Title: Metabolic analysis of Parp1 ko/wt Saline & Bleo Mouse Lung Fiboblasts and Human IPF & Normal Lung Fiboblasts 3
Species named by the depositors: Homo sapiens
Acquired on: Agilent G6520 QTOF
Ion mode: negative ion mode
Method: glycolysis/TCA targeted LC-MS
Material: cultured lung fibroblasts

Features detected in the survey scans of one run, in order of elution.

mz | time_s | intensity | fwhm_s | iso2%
142.021 | 160 | 5.1e2 | 21 | -
748.523 | 161 | 4.8e2 | 9 | -
299.004 | 162 | 6.7e2 | 7 | -
380.981 | 162 | 5.9e2 | 12 | -
279.232 | 162 | 5.9e2 | 14 | -
150.936 | 163 | 7.2e2 | 17 | -
305.075 | 163 | 6.7e2 | 9 | -
340.992 | 163 | 6.1e2 | 8 | -
402.315 | 163 | 5.9e2 | 8 | -
723.507 | 163 | 4.9e2 | 17 | -
722.516 | 163 | 4.9e2 | 10 | -
174.988 | 164 | 6.8e2 | 21 | -
151.047 | 164 | 6.6e2 | 18 | -
417.321 | 164 | 5.8e2 | 18 | -
165.043 | 165 | 8.2e2 | 12 | -
269.243 | 165 | 7.1e2 | 10 | -
481.968 | 166 | 5.4e2 | 4 | -
599.521 | 166 | 4.9e2 | 16 | -
867.011 | 167 | 5.1e2 | 12 | -
868.004 | 167 | 4.7e2 | 43 | -
239.057 | 168 | 9.4e2 | 9 | -
402.312 | 168 | 5.0e2 | 11 | -
299.000 | 169 | 8.5e2 | 10 | -
152.930 | 169 | 6.2e2 | 11 | -
171.101 | 170 | 5.7e2 | 30 | -
388.814 | 170 | 5.2e2 | 13 | -
387.013 | 170 | 5.1e2 | 21 | -
692.976 | 170 | 4.7e2 | 10 | -
866.003 | 170 | 4.6e2 | 15 | -
194.905 | 171 | 6.4e2 | 12 | -
332.915 | 171 | 5.9e2 | 34 | -
481.960 | 172 | 6.9e2 | 6 | -
411.107 | 172 | 6.7e2 | 25 | -
1010.012 | 172 | 5.1e2 | 26 | -
365.030 | 172 | 5.1e2 | 24 | -
262.059 | 173 | 7.5e2 | 13 | -
357.932 | 173 | 7.4e2 | 34 | -
347.008 | 173 | 7.1e2 | 41 | -
136.891 | 175 | 7.2e2 | 48 | -
239.059 | 175 | 6.9e2 | 11 | -
259.920 | 175 | 4.6e2 | 13 | -
174.990 | 176 | 9.1e2 | 22 | -
223.023 | 176 | 8.9e2 | 7 | -
469.947 | 176 | 5.0e2 | 24 | -
311.163 | 177 | 5.7e2 | 13 | -
225.079 | 177 | 5.4e2 | 7 | -
158.127 | 177 | 4.6e2 | 6 | -
274.054 | 178 | 6.7e2 | 6 | -
262.063 | 178 | 6.2e2 | 25 | -
195.806 | 178 | 5.1e2 | 8 | -
286.102 | 178 | 5.0e2 | 12 | -
299.002 | 179 | 1.0e3 | 17 | -
151.052 | 179 | 7.4e2 | 10 | -
250.041 | 179 | 5.0e2 | 7 | -
444.969 | 179 | 4.9e2 | 14 | -
271.085 | 179 | 4.8e2 | 14 | -
305.075 | 180 | 9.4e2 | 10 | -
223.020 | 180 | 7.8e2 | 11 | -
303.231 | 180 | 6.1e2 | 30 | -
1006.976 | 180 | 5.6e2 | 30 | -
187.095 | 180 | 5.0e2 | 10 | -
1080.004 | 180 | 4.7e2 | 16 | -
316.059 | 181 | 7.4e2 | 13 | -
185.153 | 181 | 5.1e2 | 26 | -
312.908 | 182 | 8.2e2 | 33 | -
709.941 | 182 | 6.6e2 | 30 | -
232.921 | 182 | 6.4e2 | 19 | -
276.929 | 183 | 6.1e2 | 8 | -
410.312 | 183 | 4.9e2 | 5 | -
989.010 | 183 | 4.8e2 | 22 | -
199.170 | 185 | 7.1e2 | 32 | -
725.529 | 185 | 5.3e2 | 13 | -
257.924 | 185 | 4.6e2 | 12 | -
380.988 | 186 | 6.4e2 | 11 | -
271.080 | 186 | 4.6e2 | 9 | -
210.930 | 187 | 8.1e2 | 7 | -
130.994 | 187 | 6.7e2 | 16 | -
142.018 | 189 | 5.9e2 | 24 | -
469.941 | 190 | 5.6e2 | 26 | -
271.157 | 190 | 5.4e2 | 11 | -
345.089 | 190 | 5.3e2 | 26 | -
152.934 | 191 | 4.9e2 | 19 | -
113.021 | 192 | 7.4e2 | 22 | -
92.927 | 192 | 6.9e2 | 154 | -
316.063 | 192 | 5.5e2 | 14 | -
201.035 | 192 | 4.6e2 | 24 | -
249.974 | 193 | 8.0e2 | 50 | -
181.003 | 193 | 5.9e2 | 14 | -
365.026 | 194 | 5.7e2 | 14 | -
417.073 | 195 | 7.9e2 | 47 | -
389.017 | 195 | 4.8e2 | 10 | -
280.981 | 195 | 4.6e2 | 14 | -
413.232 | 196 | 7.2e2 | 16 | -
276.930 | 196 | 5.2e2 | 16 | -
479.183 | 197 | 8.2e2 | 10 | -
340.992 | 197 | 7.6e2 | 45 | -
215.035 | 197 | 5.3e2 | 18 | -
209.069 | 198 | 8.9e2 | 8 | -
999.010 | 198 | 6.9e2 | 7 | -
299.003 | 199 | 9.6e2 | 25 | -
190.013 | 199 | 5.5e2 | 20 | -
1080.016 | 199 | 5.3e2 | 16 | -
387.015 | 200 | 7.3e2 | 21 | -
994.023 | 200 | 6.9e2 | 12 | -
1005.013 | 200 | 6.0e2 | 36 | -
725.532 | 200 | 5.8e2 | 10 | -
279.233 | 200 | 5.4e2 | 14 | -
223.022 | 201 | 8.9e2 | 27 | -
142.021 | 201 | 5.3e2 | 6 | -
253.217 | 202 | 1.0e3 | 66 | -
709.938 | 202 | 7.0e2 | 10 | -
151.050 | 202 | 6.9e2 | 13 | -
469.944 | 202 | 6.5e2 | 38 | -
429.007 | 202 | 5.2e2 | 24 | -
960.986 | 202 | 5.2e2 | 7 | -
1036.073 | 202 | 4.7e2 | 10 | -
158.125 | 203 | 6.3e2 | 12 | -
257.924 | 203 | 5.8e2 | 5 | -
271.153 | 203 | 4.6e2 | 13 | -
242.176 | 204 | 7.4e2 | 46 | -
210.932 | 205 | 8.6e2 | 26 | -
250.041 | 205 | 5.8e2 | 7 | -
999.020 | 206 | 7.7e2 | 20 | -
150.935 | 206 | 6.4e2 | 5 | -
280.975 | 206 | 4.7e2 | 11 | -
994.033 | 207 | 5.1e2 | 6 | -
332.916 | 208 | 7.1e2 | 9 | -
721.500 | 208 | 4.8e2 | 20 | -
952.016 | 208 | 4.7e2 | 12 | -
935.965 | 209 | 8.5e2 | 20 | -
357.929 | 209 | 8.1e2 | 48 | -
195.031 | 209 | 6.7e2 | 6 | -
262.062 | 209 | 6.2e2 | 11 | -
757.972 | 209 | 5.8e2 | 9 | -
194.907 | 209 | 4.7e2 | 25 | -
449.101 | 209 | 4.7e2 | 10 | -
330.921 | 211 | 1.0e3 | 9 | -
435.080 | 212 | 1.0e3 | 23 | -
171.101 | 212 | 6.1e2 | 16 | -
866.005 | 212 | 4.9e2 | 12 | -
332.912 | 212 | 4.7e2 | 5 | -
298.998 | 213 | 8.7e2 | 18 | -
1036.059 | 213 | 5.6e2 | 76 | -
469.940 | 213 | 5.3e2 | 9 | -
444.970 | 213 | 4.9e2 | 13 | -
1006.965 | 213 | 4.7e2 | 12 | -
785.979 | 214 | 1.0e3 | 11 | -
339.200 | 214 | 8.0e2 | 12 | -
312.906 | 214 | 7.2e2 | 15 | -
279.229 | 214 | 6.6e2 | 26 | -
1032.003 | 214 | 5.1e2 | 6 | -
999.007 | 214 | 5.0e2 | 9 | -
347.010 | 215 | 8.7e2 | 41 | -
271.084 | 215 | 6.1e2 | 24 | -
380.993 | 215 | 5.4e2 | 9 | -
271.158 | 215 | 4.9e2 | 8 | -
181.004 | 215 | 4.9e2 | 7 | -
429.010 | 215 | 4.7e2 | 12 | -
269.248 | 216 | 7.2e2 | 7 | -
994.026 | 216 | 7.2e2 | 17 | -
867.000 | 216 | 6.6e2 | 34 | -
840.003 | 216 | 6.4e2 | 38 | -
481.963 | 216 | 5.9e2 | 51 | -
1080.009 | 216 | 5.6e2 | 50 | -
423.087 | 216 | 4.6e2 | 13 | -
796.022 | 217 | 9.3e2 | 74 | -
185.153 | 217 | 5.3e2 | 8 | -
286.105 | 219 | 7.2e2 | 11 | -
246.045 | 220 | 9.9e2 | 10 | -
210.934 | 220 | 7.0e2 | 7 | -
138.019 | 220 | 5.4e2 | 13 | -
828.986 | 220 | 5.1e2 | 19 | -
174.992 | 221 | 1.0e3 | 13 | -
225.077 | 221 | 6.1e2 | 8 | -
280.984 | 221 | 5.1e2 | 10 | -
858.976 | 222 | 6.7e2 | 30 | -
882.019 | 222 | 5.8e2 | 27 | -
367.355 | 222 | 5.7e2 | 18 | -
271.157 | 222 | 5.7e2 | 13 | -
174.989 | 222 | 5.5e2 | 8 | -
257.928 | 222 | 5.3e2 | 13 | -
201.038 | 223 | 7.7e2 | 19 | -
177.039 | 223 | 6.9e2 | 22 | -
262.065 | 223 | 6.7e2 | 25 | -
882.997 | 223 | 4.8e2 | 53 | -
150.935 | 224 | 7.8e2 | 27 | -
246.049 | 225 | 7.3e2 | 24 | -
181.001 | 225 | 5.3e2 | 22 | -
211.066 | 225 | 5.1e2 | 23 | -
312.907 | 226 | 7.6e2 | 34 | -
305.245 | 226 | 7.1e2 | 5 | -
303.233 | 226 | 5.7e2 | 10 | -
1005.005 | 226 | 5.7e2 | 37 | -
130.992 | 226 | 5.4e2 | 26 | -
121.031 | 227 | 1.0e3 | 8 | -
225.080 | 227 | 4.7e2 | 10 | -
345.088 | 228 | 5.4e2 | 44 | -
449.095 | 229 | 7.7e2 | 38 | -
286.102 | 229 | 5.2e2 | 8 | -
345.001 | 229 | 4.9e2 | 8 | -
365.033 | 229 | 4.6e2 | 21 | -
246.047 | 230 | 9.4e2 | 14 | -
999.022 | 230 | 7.4e2 | 4 | -
757.980 | 230 | 6.9e2 | 22 | -
259.920 | 230 | 5.0e2 | 8 | -
94.923 | 230 | 4.9e2 | 11 | -
329.093 | 230 | 4.5e2 | 7 | -
232.928 | 231 | 5.7e2 | 9 | -
249.973 | 232 | 7.6e2 | 14 | -
116.073 | 232 | 5.6e2 | 21 | -
297.152 | 232 | 4.7e2 | 9 | -
151.052 | 233 | 7.6e2 | 9 | -
299.004 | 234 | 8.4e2 | 21 | -
195.030 | 234 | 5.5e2 | 11 | -
884.014 | 234 | 5.5e2 | 18 | -
352.860 | 234 | 4.9e2 | 8 | -
984.994 | 235 | 6.0e2 | 15 | -
325.013 | 236 | 4.7e2 | 6 | -
129.091 | 238 | 7.6e2 | 52 | -
316.062 | 239 | 6.1e2 | 59 | -
225.083 | 239 | 5.6e2 | 15 | -
357.933 | 240 | 7.9e2 | 22 | -
271.086 | 240 | 6.1e2 | 20 | -
429.123 | 240 | 4.8e2 | 12 | -
279.231 | 241 | 6.1e2 | 62 | -
297.279 | 241 | 5.9e2 | 5 | -
372.110 | 241 | 5.3e2 | 5 | -
250.038 | 242 | 6.2e2 | 14 | -
152.933 | 242 | 6.2e2 | 26 | -
262.058 | 242 | 5.2e2 | 7 | -
314.904 | 242 | 4.7e2 | 7 | -
388.819 | 243 | 5.5e2 | 17 | -
332.914 | 243 | 5.4e2 | 25 | -
725.519 | 245 | 5.2e2 | 5 | -
274.051 | 246 | 9.7e2 | 54 | -
138.020 | 246 | 4.7e2 | 6 | -
176.988 | 247 | 8.2e2 | 7 | -
341.222 | 247 | 5.2e2 | 12 | -
352.856 | 247 | 4.6e2 | 10 | -
509.348 | 248 | 6.2e2 | 16 | -
381.246 | 249 | 9.5e2 | 11 | -
246.048 | 249 | 7.7e2 | 22 | -
357.926 | 249 | 6.7e2 | 14 | -
297.276 | 249 | 6.1e2 | 7 | -
469.940 | 249 | 6.0e2 | 7 | -
211.065 | 250 | 6.4e2 | 9 | -
249.148 | 251 | 1.0e3 | 10 | -
187.094 | 251 | 6.2e2 | 8 | -
174.990 | 252 | 8.0e2 | 29 | -
1005.011 | 252 | 4.9e2 | 24 | -
257.925 | 253 | 5.5e2 | 26 | -
469.945 | 253 | 5.4e2 | 12 | -
282.250 | 253 | 5.2e2 | 20 | -
129.052 | 253 | 4.7e2 | 5 | -
274.053 | 255 | 8.4e2 | 15 | -
185.153 | 255 | 5.4e2 | 65 | -
345.086 | 255 | 5.2e2 | 6 | -
130.087 | 256 | 9.0e2 | 81 | -
999.014 | 256 | 7.1e2 | 28 | -
858.978 | 256 | 6.1e2 | 40 | -
347.009 | 256 | 6.0e2 | 13 | -
262.066 | 256 | 4.8e2 | 5 | -
989.019 | 256 | 4.6e2 | 10 | -
225.081 | 257 | 5.6e2 | 16 | -
118.968 | 257 | 4.6e2 | 10 | -
305.018 | 258 | 1.0e3 | 21 | -
271.154 | 258 | 6.7e2 | 8 | -
305.015 | 259 | 7.5e2 | 6 | -
884.003 | 259 | 6.4e2 | 20 | -
365.033 | 259 | 5.1e2 | 9 | -
423.091 | 260 | 4.9e2 | 18 | -
199.168 | 261 | 8.5e2 | 24 | -
176.990 | 261 | 8.5e2 | 8 | -
270.254 | 261 | 7.5e2 | 10 | -
250.041 | 261 | 6.1e2 | 28 | -
136.935 | 261 | 5.1e2 | 23 | -
298.999 | 262 | 8.7e2 | 26 | -
150.934 | 262 | 8.4e2 | 18 | -
286.099 | 262 | 6.5e2 | 9 | -
1080.006 | 262 | 4.6e2 | 21 | -
1034.976 | 262 | 4.6e2 | 9 | -
174.990 | 263 | 8.5e2 | 23 | -
262.058 | 263 | 6.6e2 | 11 | -
181.002 | 263 | 4.9e2 | 9 | -
417.072 | 264 | 8.5e2 | 87 | -
994.019 | 264 | 4.5e2 | 6 | -
271.086 | 265 | 8.1e2 | 18 | -
215.032 | 265 | 6.1e2 | 18 | -
1007.986 | 266 | 7.2e2 | 7 | -
1036.066 | 266 | 5.1e2 | 61 | -
259.921 | 266 | 4.6e2 | 28 | -
150.933 | 267 | 6.3e2 | 14 | -
116.074 | 267 | 4.8e2 | 27 | -
199.170 | 268 | 6.8e2 | 7 | -
345.008 | 268 | 4.6e2 | 15 | -
142.019 | 269 | 5.6e2 | 12 | -
469.942 | 269 | 5.4e2 | 13 | -
340.991 | 269 | 5.4e2 | 18 | -
709.939 | 269 | 7.4e2 | 13 | -
357.930 | 269 | 7.3e2 | 16 | -
365.029 | 269 | 5.1e2 | 9 | -
286.101 | 269 | 5.0e2 | 7 | -
177.035 | 270 | 4.8e2 | 15 | -
984.991 | 272 | 5.7e2 | 10 | -
151.045 | 272 | 4.6e2 | 6 | -
1006.977 | 273 | 5.5e2 | 42 | -
725.522 | 273 | 4.9e2 | 25 | -
171.100 | 274 | 7.5e2 | 19 | -
242.219 | 274 | 6.9e2 | 17 | -
999.026 | 274 | 5.3e2 | 9 | -
449.093 | 274 | 5.0e2 | 9 | -
423.088 | 274 | 4.8e2 | 14 | -
271.156 | 275 | 6.7e2 | 16 | -
757.980 | 276 | 7.2e2 | 25 | -
332.915 | 276 | 6.8e2 | 19 | -
365.023 | 276 | 6.3e2 | 12 | -
262.063 | 276 | 6.1e2 | 12 | -
882.022 | 276 | 5.3e2 | 28 | -
293.175 | 277 | 6.7e2 | 9 | -
194.906 | 277 | 6.2e2 | 6 | -
593.982 | 277 | 4.9e2 | 10 | -
215.036 | 277 | 4.8e2 | 10 | -
117.016 | 277 | 4.5e2 | 4 | -
286.105 | 278 | 7.1e2 | 17 | -
257.927 | 278 | 4.6e2 | 8 | -
387.019 | 279 | 7.2e2 | 10 | -
276.046 | 279 | 5.6e2 | 11 | -
960.968 | 279 | 5.0e2 | 9 | -
242.175 | 280 | 6.0e2 | 11 | -
242.213 | 280 | 4.5e2 | 7 | -
285.271 | 282 | 6.9e2 | 13 | -
280.973 | 283 | 4.9e2 | 12 | -
271.084 | 284 | 7.4e2 | 17 | -
469.947 | 284 | 4.9e2 | 8 | -
293.178 | 285 | 7.2e2 | 10 | -
249.974 | 286 | 8.3e2 | 19 | -
138.018 | 286 | 5.1e2 | 13 | -
796.020 | 287 | 9.4e2 | 73 | -
347.006 | 287 | 8.1e2 | 12 | -
113.020 | 287 | 7.4e2 | 14 | -
262.061 | 287 | 7.1e2 | 4 | -
150.935 | 287 | 6.6e2 | 17 | -
136.933 | 287 | 5.3e2 | 10 | -
118.968 | 287 | 4.6e2 | 15 | -
341.000 | 288 | 6.9e2 | 18 | -
269.241 | 289 | 9.6e2 | 10 | -
968.992 | 289 | 7.0e2 | 19 | -
116.072 | 289 | 6.9e2 | 25 | -
311.170 | 289 | 6.0e2 | 10 | -
130.086 | 290 | 8.0e2 | 6 | -
357.928 | 290 | 7.4e2 | 24 | -
345.008 | 290 | 4.8e2 | 11 | -
276.933 | 290 | 4.7e2 | 15 | -
257.926 | 290 | 4.5e2 | 11 | -
332.915 | 291 | 6.7e2 | 13 | -
329.093 | 292 | 5.5e2 | 24 | -
423.090 | 293 | 5.6e2 | 12 | -
303.230 | 294 | 6.8e2 | 14 | -
142.020 | 294 | 6.7e2 | 41 | -
225.081 | 295 | 5.3e2 | 10 | -
274.051 | 296 | 9.9e2 | 59 | -
828.986 | 296 | 6.8e2 | 46 | -
299.260 | 296 | 4.5e2 | 5 | -
136.889 | 297 | 6.4e2 | 7 | -
242.176 | 297 | 5.4e2 | 13 | -
429.009 | 297 | 5.4e2 | 17 | -
422.991 | 297 | 4.8e2 | 7 | -
351.223 | 297 | 4.6e2 | 17 | -
235.178 | 298 | 8.8e2 | 15 | -
213.183 | 298 | 6.2e2 | 10 | -
285.266 | 298 | 5.2e2 | 18 | -
151.049 | 298 | 5.1e2 | 9 | -
435.079 | 300 | 1.0e3 | 9 | -
357.930 | 300 | 9.1e2 | 9 | -
347.011 | 300 | 8.0e2 | 7 | -
129.091 | 300 | 7.5e2 | 25 | -
1007.993 | 303 | 1.0e3 | 35 | -
223.018 | 303 | 7.8e2 | 9 | -
481.963 | 303 | 5.5e2 | 84 | -
1005.009 | 303 | 5.0e2 | 42 | -
121.035 | 304 | 1.0e3 | 9 | -
347.007 | 304 | 8.7e2 | 9 | -
884.005 | 304 | 8.6e2 | 46 | -
345.011 | 304 | 7.2e2 | 29 | -
303.228 | 304 | 5.7e2 | 5 | -
151.054 | 305 | 9.9e2 | 4 | -
269.245 | 305 | 8.9e2 | 41 | -
305.247 | 305 | 7.5e2 | 19 | -
935.966 | 305 | 6.6e2 | 13 | -
152.930 | 305 | 6.1e2 | 6 | -
197.807 | 305 | 5.4e2 | 19 | -
316.060 | 305 | 5.0e2 | 39 | -
388.815 | 305 | 4.8e2 | 47 | -
136.891 | 307 | 6.9e2 | 16 | -
152.936 | 307 | 5.3e2 | 6 | -
365.028 | 308 | 5.7e2 | 50 | -
257.926 | 308 | 5.6e2 | 11 | -
312.907 | 310 | 9.0e2 | 22 | -
225.078 | 310 | 5.2e2 | 8 | -
187.096 | 310 | 4.7e2 | 26 | -
